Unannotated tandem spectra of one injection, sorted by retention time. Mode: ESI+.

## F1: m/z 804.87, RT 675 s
64.38 [92] 226.95 [1000] 235.17 [100] 242.92 [85] 272.26 [92] 294.92 [81] 315.51 [83] 320.96 [81] 329.08 [85] 338.12 [96] 362.93 [288] 379.26 [119] 430.91 [281] 456.84 [85] 498.90 [145] 566.88 [309] 589.98 [94] 598.83 [111] 601.37 [90] 625.79 [94] 634.88 [124] 642.84 [90] 672.77 [83] 728.82 [96] 781.67 [83] 783.84 [83] 802.10 [115] 802.64 [87]

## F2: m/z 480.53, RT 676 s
102.10 [15] 158.96 [24] 179.35 [13] 214.16 [20] 226.95 [15] 228.23 [46] 243.31 [16] 243.95 [15] 254.28 [13] 256.26 [33] 258.27 [21] 281.59 [13] 282.28 [14] 298.32 [17] 310.36 [18] 368.92 [14] 405.62 [14] 435.26 [14] 441.30 [21] 443.40 [16] 448.50 [18] 477.23 [13] 478.01 [14] 480.27 [15] 480.32 [15] 480.38 [13] 480.42 [19] 480.51 [1000]

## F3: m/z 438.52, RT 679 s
74.37 [54] 125.93 [51] 149.02 [55] 153.09 [67] 214.27 [67] 215.26 [52] 229.11 [51] 234.92 [49] 243.95 [59] 284.05 [61] 301.21 [58] 302.79 [52] 329.66 [56] 362.19 [54] 362.69 [49] 369.17 [69] 371.16 [93] 385.21 [59] 389.85 [45] 412.19 [93] 435.25 [51] 436.31 [45] 436.39 [52] 438.23 [46] 438.33 [46] 438.50 [1000] 438.70 [52]

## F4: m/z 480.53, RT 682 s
97.81 [25] 120.08 [28] 136.24 [34] 157.08 [27] 158.96 [24] 228.92 [22] 242.27 [23] 243.31 [28] 243.93 [27] 256.26 [68] 285.59 [30] 298.83 [22] 312.32 [24] 390.86 [30] 411.24 [25] 430.94 [25] 436.98 [22] 441.30 [25] 442.30 [27] 442.87 [23] 463.37 [27] 474.54 [23] 477.37 [22] 478.23 [28] 480.40 [25] 480.51 [1000] 480.66 [24] 480.79 [23]

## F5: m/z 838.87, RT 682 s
60.91 [63] 158.96 [106] 213.05 [47] 216.92 [49] 226.88 [55] 226.95 [1000] 226.99 [67] 233.17 [44] 253.11 [50] 263.12 [55] 265.96 [45] 294.93 [81] 340.10 [58] 357.16 [61] 362.92 [175] 430.91 [142] 446.10 [58] 497.53 [52] 498.90 [148] 498.96 [81] 566.89 [331] 567.90 [83] 605.87 [49] 634.88 [117] 698.99 [51] 702.86 [143] 770.84 [82] 838.54 [56]

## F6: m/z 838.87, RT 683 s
132.09 [72] 226.95 [1000] 261.13 [69] 271.98 [67] 277.18 [65] 304.27 [69] 340.20 [72] 362.93 [333] 369.75 [77] 430.91 [201] 444.20 [85] 499.90 [70] 515.82 [65] 565.36 [65] 566.89 [352] 569.40 [70] 634.87 [215] 644.10 [85] 702.86 [191] 741.52 [65] 764.98 [77] 770.85 [83] 771.51 [69] 779.46 [70] 797.27 [69] 820.25 [64] 822.71 [65] 835.56 [65]

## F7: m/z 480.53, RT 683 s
54.39 [85] 80.26 [65] 184.90 [85] 200.20 [54] 207.10 [51] 228.23 [58] 256.27 [97] 260.28 [60] 261.11 [65] 266.28 [53] 274.93 [60] 282.28 [53] 293.19 [57] 301.18 [58] 312.33 [61] 344.13 [55] 382.88 [57] 415.01 [62] 438.46 [91] 442.30 [70] 446.59 [58] 460.45 [53] 477.40 [53] 478.30 [68] 478.42 [66] 480.24 [70] 480.30 [69] 480.51 [1000]

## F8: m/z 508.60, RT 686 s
88.63 [73] 133.99 [85] 164.93 [60] 166.09 [66] 181.96 [73] 226.95 [79] 227.95 [63] 256.27 [68] 320.35 [63] 331.79 [60] 347.79 [65] 370.17 [59] 372.17 [59] 376.95 [82] 378.25 [58] 391.21 [59] 439.15 [105] 446.01 [60] 469.32 [102] 489.80 [70] 505.42 [62] 505.81 [58] 506.56 [70] 506.90 [83] 506.99 [62] 508.41 [85] 508.48 [59] 508.58 [1000]

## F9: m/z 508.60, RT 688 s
86.63 [67] 103.40 [74] 158.96 [107] 226.95 [150] 237.91 [92] 240.28 [60] 254.30 [92] 256.26 [83] 271.32 [72] 371.16 [132] 371.97 [94] 376.88 [72] 399.27 [67] 413.27 [67] 441.30 [67] 464.52 [72] 469.33 [89] 470.33 [78] 471.80 [74] 499.39 [103] 506.56 [156] 508.55 [361] 508.58 [1000] 508.73 [72]

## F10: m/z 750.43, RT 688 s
118.04 [62] 125.14 [62] 226.95 [228] 243.94 [63] 254.89 [63] 294.94 [109] 295.22 [72] 323.16 [62] 353.22 [69] 362.93 [63] 385.18 [66] 430.92 [88] 508.55 [68] 571.24 [65] 634.88 [63] 683.76 [65] 694.15 [63] 709.38 [1000] 710.39 [288] 711.38 [380] 712.39 [266] 713.35 [63] 713.50 [75] 746.85 [236] 747.85 [332] 748.86 [88] 750.43 [69] 750.50 [156]

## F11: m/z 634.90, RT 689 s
50.05 [86] 64.01 [100] 73.19 [79] 137.04 [74] 158.96 [524] 159.97 [75] 226.95 [1000] 229.03 [81] 283.26 [79] 284.52 [81] 285.94 [77] 362.93 [668] 363.92 [175] 364.92 [89] 388.84 [77] 430.91 [612] 431.00 [75] 431.92 [132] 466.31 [79] 471.38 [75] 483.02 [75] 498.90 [179] 562.35 [75] 630.25 [93] 631.57 [160] 632.45 [82] 632.59 [240] 634.51 [77]

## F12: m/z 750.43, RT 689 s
158.97 [177] 226.95 [445] 311.93 [104] 345.02 [102] 357.14 [92] 362.92 [148] 369.19 [92] 371.16 [90] 386.87 [102] 439.15 [150] 447.90 [83] 482.83 [88] 488.82 [94] 503.20 [83] 523.22 [106] 547.13 [102] 583.89 [94] 694.83 [117] 706.68 [104] 709.38 [1000] 710.38 [549] 711.38 [591] 712.38 [217] 713.37 [138] 725.82 [98] 746.85 [290] 747.85 [138] 748.85 [127]

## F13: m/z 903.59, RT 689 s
50.87 [75] 54.10 [88] 122.10 [69] 158.96 [135] 226.95 [1000] 227.95 [127] 294.94 [160] 310.14 [67] 319.23 [66] 362.93 [160] 430.92 [148] 431.91 [69] 494.62 [66] 525.83 [73] 536.84 [67] 566.89 [93] 598.83 [78] 634.89 [157] 635.89 [66] 666.84 [66] 702.86 [108] 703.88 [93] 770.85 [153] 825.53 [91] 826.54 [69] 838.84 [85] 885.56 [81] 903.56 [99]

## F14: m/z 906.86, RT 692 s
123.51 [70] 158.96 [98] 226.95 [1000] 227.95 [76] 251.19 [95] 294.93 [113] 331.10 [71] 362.93 [337] 364.94 [70] 430.90 [68] 447.90 [73] 460.22 [102] 498.90 [175] 543.52 [73] 566.88 [102] 567.90 [71] 634.87 [217] 702.86 [259] 703.85 [70] 704.87 [87] 770.85 [120] 771.85 [68] 854.55 [70] 885.55 [132] 886.55 [90] 903.56 [197] 903.65 [84] 904.58 [138]

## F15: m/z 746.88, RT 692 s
158.97 [87] 189.04 [85] 226.95 [122] 270.98 [91] 336.93 [100] 371.17 [154] 404.93 [91] 427.34 [96] 430.91 [133] 453.16 [85] 494.56 [91] 519.33 [85] 564.36 [107] 601.60 [87] 609.33 [98] 622.84 [87] 653.32 [104] 673.75 [87] 679.41 [87] 693.36 [161] 698.09 [96] 709.16 [91] 709.38 [1000] 710.38 [483] 711.39 [283] 744.83 [94] 746.52 [133] 746.84 [581]

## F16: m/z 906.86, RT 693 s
220.83 [71] 226.95 [1000] 227.95 [159] 242.92 [93] 294.94 [107] 362.93 [196] 430.91 [221] 432.92 [65] 498.91 [210] 514.23 [68] 566.89 [246] 601.18 [71] 634.88 [523] 635.87 [78] 702.86 [302] 703.87 [103] 704.87 [71] 770.85 [337] 771.86 [93] 775.96 [74] 838.84 [132] 861.55 [71] 867.71 [70] 885.56 [196] 886.55 [103] 903.57 [271] 904.57 [224] 906.56 [96]

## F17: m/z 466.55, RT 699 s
78.41 [75] 158.96 [155] 173.08 [65] 184.88 [66] 187.02 [61] 226.95 [155] 242.25 [49] 242.28 [80] 271.32 [73] 301.20 [65] 326.87 [61] 333.20 [61] 442.14 [61] 461.05 [78] 463.28 [76] 464.36 [51] 464.48 [71] 464.51 [65] 466.22 [59] 466.32 [115] 466.39 [56] 466.50 [384] 466.54 [1000] 466.82 [112]

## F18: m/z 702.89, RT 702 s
50.87 [76] 54.22 [64] 90.98 [86] 130.66 [70] 146.12 [65] 150.07 [79] 158.94 [63] 158.96 [554] 164.23 [68] 201.66 [61] 216.49 [67] 226.95 [1000] 236.21 [70] 289.12 [63] 296.95 [74] 345.17 [108] 361.14 [68] 362.93 [266] 430.91 [929] 431.92 [175] 439.15 [64] 498.90 [252] 545.82 [72] 566.45 [65] 566.89 [129] 567.89 [76] 698.98 [136] 699.49 [129]

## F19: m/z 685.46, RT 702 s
137.13 [79] 214.16 [79] 214.65 [76] 226.95 [176] 227.95 [62] 243.18 [87] 259.91 [65] 272.69 [78] 295.18 [67] 362.92 [97] 371.16 [78] 413.67 [79] 454.92 [64] 488.80 [62] 490.98 [68] 504.98 [68] 555.47 [68] 592.64 [62] 603.37 [61] 618.57 [65] 621.87 [70] 627.52 [79] 629.53 [67] 634.88 [62] 651.92 [71] 682.63 [100] 683.43 [97] 685.44 [1000]

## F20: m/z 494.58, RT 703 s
158.96 [33] 190.90 [7] 200.95 [6] 226.95 [112] 227.95 [10] 242.29 [12] 243.29 [6] 270.31 [15] 284.30 [8] 290.91 [8] 292.97 [8] 294.94 [13] 316.07 [8] 317.21 [6] 326.87 [8] 328.39 [7] 362.93 [54] 371.44 [7] 399.68 [8] 404.70 [8] 427.21 [8] 427.25 [7] 430.91 [8] 444.97 [7] 489.82 [7] 494.46 [11] 494.57 [1000] 494.74 [7]

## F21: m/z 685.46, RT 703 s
88.61 [18] 158.96 [30] 200.10 [17] 214.65 [17] 226.95 [53] 370.89 [16] 401.95 [15] 416.59 [18] 430.91 [16] 446.30 [20] 483.94 [15] 496.27 [16] 552.31 [15] 583.49 [22] 587.66 [17] 608.47 [17] 620.42 [16] 621.46 [16] 641.49 [18] 656.52 [17] 660.87 [17] 661.00 [16] 668.95 [22] 681.50 [21] 682.76 [17] 683.44 [15] 685.34 [17] 685.44 [1000]

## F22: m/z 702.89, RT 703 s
95.80 [83] 104.57 [79] 158.97 [582] 159.96 [92] 175.03 [75] 200.95 [92] 224.97 [92] 226.95 [1000] 242.92 [81] 294.94 [102] 299.21 [81] 358.93 [81] 362.93 [492] 366.89 [88] 430.91 [875] 452.33 [79] 494.55 [83] 498.90 [293] 566.89 [199] 635.43 [81] 643.58 [88] 663.46 [109] 669.45 [77] 698.99 [147] 699.48 [145] 699.98 [244] 700.57 [95] 702.74 [79]

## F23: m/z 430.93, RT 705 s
65.23 [49] 65.43 [56] 90.97 [48] 91.18 [53] 107.09 [47] 158.96 [135] 159.97 [43] 177.24 [42] 183.56 [57] 226.95 [1000] 227.96 [113] 228.96 [98] 234.18 [45] 294.94 [93] 320.86 [84] 321.07 [48] 361.24 [53] 362.93 [41] 428.23 [56] 428.34 [53] 428.73 [49] 429.24 [61] 429.32 [82] 431.23 [62]

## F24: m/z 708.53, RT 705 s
158.97 [105] 226.95 [107] 235.15 [45] 263.13 [40] 301.21 [45] 363.17 [45] 383.14 [67] 439.04 [40] 439.20 [141] 440.20 [79] 495.27 [1000] 496.27 [216] 497.27 [69] 551.33 [375] 552.34 [110] 553.34 [69] 554.37 [51] 607.39 [165] 608.39 [83] 661.49 [41] 663.45 [518] 664.45 [296] 665.45 [110] 705.45 [60] 705.50 [47] 706.48 [106] 706.80 [68] 708.51 [674]

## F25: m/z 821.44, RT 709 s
145.96 [46] 146.12 [56] 157.09 [61] 158.96 [59] 160.15 [47] 161.11 [91] 162.13 [53] 226.95 [265] 228.96 [45] 294.94 [50] 362.93 [50] 430.91 [74] 447.89 [48] 476.41 [44] 496.79 [45] 498.89 [69] 515.89 [43] 586.46 [48] 599.20 [55] 685.44 [1000] 686.44 [284] 687.44 [117] 688.45 [52] 703.43 [70] 710.15 [49] 757.69 [45] 819.85 [44] 821.61 [77]

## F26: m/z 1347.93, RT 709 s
158.97 [109] 220.10 [111] 226.95 [243] 270.97 [95] 313.18 [92] 391.88 [92] 429.77 [99] 430.92 [104] 431.91 [109] 498.89 [118] 499.92 [90] 516.30 [95] 566.89 [106] 631.52 [92] 663.45 [99] 685.43 [1000] 686.43 [545] 687.44 [169] 702.87 [143] 744.42 [106] 827.75 [136] 864.78 [95] 871.64 [95] 873.83 [90] 1017.90 [102] 1248.81 [106] 1347.89 [402] 1348.29 [104]

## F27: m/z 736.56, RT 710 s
129.37 [110] 158.96 [308] 193.01 [77] 226.95 [1000] 227.96 [138] 305.21 [96] 308.13 [104] 331.02 [79] 362.93 [334] 371.14 [94] 406.22 [83] 419.14 [77] 430.91 [589] 432.92 [92] 485.29 [77] 485.40 [83] 493.11 [77] 498.90 [165] 500.90 [81] 566.89 [75] 599.79 [88] 607.40 [100] 645.54 [83] 698.98 [75] 722.83 [83] 734.55 [92] 736.49 [145] 736.53 [130]

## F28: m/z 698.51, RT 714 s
151.76 [76] 158.02 [62] 158.96 [130] 217.04 [63] 226.95 [1000] 286.31 [71] 294.94 [200] 301.08 [65] 312.31 [70] 336.92 [62] 362.18 [71] 362.93 [352] 430.91 [373] 490.88 [71] 498.90 [152] 558.88 [67] 561.12 [98] 562.36 [81] 566.90 [408] 613.28 [71] 629.10 [73] 634.88 [208] 663.47 [68] 696.02 [68] 696.64 [144] 698.49 [406] 698.63 [89] 698.68 [95]

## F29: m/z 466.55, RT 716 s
129.99 [14] 158.97 [20] 164.24 [16] 182.16 [16] 187.24 [14] 214.25 [17] 215.26 [17] 218.92 [21] 226.95 [16] 242.29 [28] 243.28 [22] 271.02 [18] 271.31 [19] 322.85 [19] 336.33 [19] 362.94 [17] 412.04 [14] 429.04 [14] 429.78 [17] 462.06 [15] 463.22 [15] 463.28 [15] 464.52 [31] 466.32 [52] 466.37 [16] 466.53 [1000] 466.62 [23] 466.83 [40]

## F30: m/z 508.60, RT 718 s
161.12 [80] 175.96 [70] 183.00 [77] 199.06 [67] 226.95 [204] 230.93 [67] 242.92 [75] 244.93 [67] 248.49 [104] 255.28 [67] 287.19 [72] 310.75 [72] 362.94 [68] 371.16 [189] 371.82 [68] 389.16 [77] 393.31 [67] 397.23 [70] 439.15 [225] 440.15 [102] 467.32 [94] 492.41 [80] 506.53 [110] 506.57 [207] 508.22 [77] 508.32 [89] 508.44 [75] 508.58 [1000]

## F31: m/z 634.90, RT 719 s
90.98 [77] 158.96 [345] 158.99 [81] 226.84 [74] 226.95 [1000] 227.96 [118] 228.96 [89] 245.12 [74] 294.94 [214] 326.35 [74] 362.93 [767] 363.92 [77] 364.00 [89] 378.22 [79] 389.26 [76] 393.22 [89] 430.92 [667] 431.92 [86] 432.92 [118] 498.91 [254] 566.88 [105] 591.42 [77] 631.45 [96] 632.43 [82] 632.48 [81] 632.58 [77] 632.64 [77] 634.55 [94]

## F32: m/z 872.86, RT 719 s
226.66 [90] 226.95 [1000] 310.32 [113] 362.93 [307] 364.93 [90] 404.92 [128] 406.94 [98] 430.92 [162] 477.34 [128] 489.40 [107] 498.90 [122] 566.89 [226] 567.90 [94] 663.47 [90] 702.86 [258] 703.91 [87] 704.52 [100] 707.54 [119] 753.87 [87] 770.84 [124] 771.59 [104] 803.86 [102] 804.85 [171] 869.57 [92] 869.79 [96] 871.17 [149] 872.62 [130] 873.08 [98]

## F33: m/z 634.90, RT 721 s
90.98 [75] 111.65 [77] 153.24 [73] 158.96 [573] 159.97 [96] 163.11 [85] 178.69 [118] 212.25 [75] 226.95 [1000] 228.96 [101] 294.94 [145] 335.25 [75] 362.93 [797] 362.98 [77] 363.94 [97] 417.33 [87] 430.91 [628] 431.17 [85] 431.91 [136] 471.34 [75] 498.91 [147] 499.01 [85] 512.58 [97] 566.89 [167] 566.94 [70] 567.91 [89] 631.46 [80] 632.43 [130]

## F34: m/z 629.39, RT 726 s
128.95 [93] 135.00 [79] 158.96 [210] 187.08 [87] 205.12 [73] 218.93 [95] 226.95 [75] 242.93 [85] 303.09 [91] 312.30 [81] 342.36 [75] 352.88 [77] 361.24 [77] 362.93 [171] 365.23 [95] 420.90 [77] 496.89 [75] 503.89 [87] 521.58 [73] 562.90 [91] 597.31 [75] 625.64 [89] 627.62 [83] 627.66 [91] 629.04 [81] 629.16 [77] 629.38 [1000] 629.57 [95]

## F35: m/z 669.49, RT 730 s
82.42 [92] 102.16 [94] 116.99 [92] 132.01 [271] 141.06 [101] 152.15 [88] 158.96 [349] 161.20 [90] 163.07 [90] 226.95 [1000] 227.96 [107] 263.12 [99] 266.98 [99] 283.26 [84] 311.29 [150] 340.69 [107] 342.88 [90] 357.13 [168] 362.93 [189] 430.91 [195] 602.55 [86] 629.38 [181] 630.38 [127] 666.70 [84] 669.41 [193] 669.46 [357] 669.58 [125] 669.64 [117]

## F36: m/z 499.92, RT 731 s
90.98 [48] 98.30 [44] 118.89 [55] 155.29 [64] 158.97 [190] 179.18 [55] 180.53 [44] 194.25 [48] 226.95 [1000] 227.95 [55] 249.16 [46] 250.11 [47] 265.96 [48] 271.32 [46] 294.94 [162] 351.25 [43] 362.93 [256] 363.02 [48] 379.17 [44] 388.86 [64] 430.91 [43] 457.35 [44] 463.77 [57] 466.31 [60] 496.57 [95] 497.40 [56] 497.57 [61] 498.38 [43]

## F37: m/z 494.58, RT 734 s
158.96 [27] 165.09 [8] 210.11 [8] 217.22 [8] 218.91 [8] 226.95 [156] 242.28 [12] 270.32 [19] 294.93 [18] 295.19 [9] 306.90 [9] 329.11 [8] 354.35 [9] 362.93 [52] 381.30 [13] 387.02 [8] 396.12 [10] 425.13 [21] 429.00 [8] 430.90 [10] 447.92 [9] 464.51 [8] 470.28 [10] 477.97 [8] 489.55 [10] 492.06 [9] 492.55 [9] 494.56 [1000]

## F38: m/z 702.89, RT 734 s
158.96 [304] 160.98 [67] 200.95 [62] 226.95 [773] 227.95 [109] 228.95 [57] 249.21 [57] 292.96 [73] 294.94 [75] 318.24 [59] 324.22 [56] 356.96 [62] 362.12 [61] 362.93 [379] 430.91 [1000] 431.91 [156] 432.91 [76] 479.37 [62] 498.90 [245] 499.89 [63] 538.61 [63] 566.89 [223] 634.89 [102] 666.95 [59] 698.98 [64] 699.49 [63] 700.00 [58] 700.62 [82]

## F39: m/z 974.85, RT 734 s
81.75 [97] 146.12 [92] 158.96 [92] 226.73 [93] 226.95 [1000] 229.62 [84] 295.94 [75] 333.01 [82] 362.93 [456] 363.94 [111] 385.76 [72] 430.91 [307] 431.92 [74] 466.53 [113] 467.53 [107] 497.83 [72] 498.90 [139] 566.88 [226] 634.87 [143] 640.62 [75] 699.86 [74] 702.86 [159] 770.85 [115] 838.84 [333] 839.85 [93] 906.79 [72] 906.85 [80] 907.34 [80]

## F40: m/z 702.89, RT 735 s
59.10 [68] 94.42 [72] 126.54 [79] 158.96 [469] 185.66 [92] 210.13 [66] 225.11 [81] 226.95 [1000] 227.96 [134] 294.94 [83] 362.93 [269] 363.93 [91] 364.61 [63] 390.34 [64] 430.91 [866] 431.92 [85] 434.02 [63] 498.90 [293] 499.90 [85] 510.61 [68] 566.89 [239] 634.88 [76] 659.61 [58] 698.98 [63] 699.50 [63] 699.64 [62] 702.57 [63] 702.88 [75]

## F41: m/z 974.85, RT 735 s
104.57 [90] 158.96 [335] 169.44 [81] 218.92 [98] 226.95 [1000] 227.95 [96] 294.94 [131] 296.93 [83] 309.28 [73] 362.92 [250] 362.98 [96] 381.17 [83] 430.91 [473] 456.82 [77] 466.53 [258] 498.90 [285] 566.89 [112] 586.54 [88] 613.29 [73] 702.86 [448] 770.84 [131] 802.14 [75] 804.82 [90] 838.83 [356] 906.82 [127] 938.67 [88] 970.93 [92] 974.81 [85]

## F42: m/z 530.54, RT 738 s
47.23 [38] 66.41 [38] 118.97 [42] 143.07 [41] 158.79 [44] 158.96 [144] 226.95 [391] 227.95 [71] 256.95 [55] 258.14 [40] 295.21 [40] 315.10 [47] 335.34 [39] 363.94 [47] 386.18 [38] 393.89 [39] 410.35 [43] 430.91 [37] 467.22 [32] 472.86 [47] 488.31 [46] 495.38 [37] 496.86 [52] 511.36 [44] 527.45 [61] 528.54 [42] 530.38 [37] 530.53 [1000]

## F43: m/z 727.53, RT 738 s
146.12 [74] 158.97 [51] 226.95 [92] 265.13 [43] 320.31 [50] 320.86 [63] 420.42 [40] 430.92 [83] 519.65 [41] 580.53 [47] 592.81 [50] 609.46 [47] 614.72 [45] 647.86 [48] 685.44 [1000] 686.44 [515] 687.45 [270] 688.45 [62] 713.97 [40] 723.48 [40] 727.46 [67] 727.49 [104] 727.78 [54]

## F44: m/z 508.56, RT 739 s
100.11 [28] 226.95 [30] 240.26 [28] 254.28 [39] 256.16 [30] 256.26 [122] 257.26 [65] 268.30 [30] 282.28 [27] 284.29 [123] 285.30 [28] 287.32 [31] 335.14 [33] 350.72 [26] 371.16 [34] 411.43 [28] 437.24 [29] 448.91 [28] 465.02 [34] 476.50 [30] 492.54 [27] 505.51 [26] 505.55 [27] 505.88 [30] 506.56 [45] 508.32 [34] 508.54 [1000] 508.86 [33]

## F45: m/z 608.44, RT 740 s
69.48 [78] 158.96 [76] 174.93 [73] 187.20 [71] 226.95 [131] 283.31 [76] 320.88 [100] 337.12 [104] 382.38 [76] 404.91 [104] 411.00 [93] 430.90 [100] 431.91 [95] 446.95 [73] 492.55 [107] 508.55 [109] 509.54 [109] 522.59 [107] 530.51 [144] 531.53 [76] 539.58 [69] 550.40 [93] 605.33 [71] 606.34 [76] 606.88 [86] 608.42 [1000] 608.54 [78] 608.67 [125]

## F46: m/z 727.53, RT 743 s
200.96 [68] 216.92 [82] 226.95 [404] 252.90 [75] 279.56 [78] 312.23 [67] 362.92 [73] 388.85 [78] 390.96 [71] 430.91 [104] 457.86 [84] 518.87 [76] 526.95 [70] 583.89 [70] 590.91 [70] 592.81 [95] 659.66 [67] 685.43 [1000] 686.44 [573] 687.45 [220] 687.52 [67] 703.45 [138] 723.58 [67] 724.70 [93] 725.64 [87] 725.77 [68] 727.50 [194] 727.63 [68]

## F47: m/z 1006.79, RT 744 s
158.96 [174] 192.28 [108] 226.95 [1000] 243.94 [113] 294.94 [170] 342.11 [93] 357.15 [110] 362.92 [225] 420.83 [121] 423.17 [98] 430.91 [255] 431.91 [91] 494.56 [227] 495.57 [227] 496.60 [108] 498.90 [189] 520.37 [89] 522.59 [89] 566.88 [136] 634.87 [170] 685.42 [102] 702.86 [172] 704.85 [98] 725.12 [93] 906.85 [93] 907.83 [106] 942.73 [96] 1004.60 [96]

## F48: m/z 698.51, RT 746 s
74.49 [101] 76.14 [82] 140.97 [99] 158.96 [405] 191.15 [82] 214.15 [97] 226.95 [1000] 249.17 [87] 294.94 [165] 305.14 [101] 311.29 [158] 362.93 [361] 389.15 [84] 409.67 [84] 425.14 [105] 430.91 [724] 431.92 [87] 498.90 [163] 499.90 [95] 530.54 [87] 559.90 [95] 564.37 [87] 566.89 [335] 629.30 [103] 666.41 [84] 694.43 [86] 696.66 [124] 698.49 [93]

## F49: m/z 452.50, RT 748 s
158.97 [79] 163.13 [82] 178.98 [73] 180.99 [74] 181.12 [54] 200.20 [56] 226.95 [142] 228.23 [156] 229.23 [81] 246.23 [70] 256.26 [45] 294.93 [62] 309.37 [56] 312.31 [54] 328.19 [73] 329.16 [65] 339.34 [54] 343.14 [82] 351.17 [70] 354.38 [57] 385.17 [62] 387.17 [71] 408.11 [60] 450.71 [77] 452.49 [1000] 452.76 [71]

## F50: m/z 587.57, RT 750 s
122.56 [75] 157.99 [81] 158.96 [144] 226.95 [337] 249.22 [84] 252.87 [75] 266.96 [120] 279.92 [82] 317.17 [79] 362.92 [190] 380.90 [86] 413.35 [82] 430.91 [116] 432.92 [81] 453.84 [82] 498.90 [115] 501.64 [87] 518.33 [87] 553.38 [86] 554.36 [94] 558.87 [77] 563.12 [81] 568.70 [79] 583.34 [115] 584.36 [151] 584.60 [84] 587.41 [200] 587.55 [1000]

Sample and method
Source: Cyanobacteria
MS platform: maXis
Preparation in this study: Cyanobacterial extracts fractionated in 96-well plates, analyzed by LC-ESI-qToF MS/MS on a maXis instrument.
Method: LC-ESI-qToF MS/MS, maXis
Study: Cyanobacteria
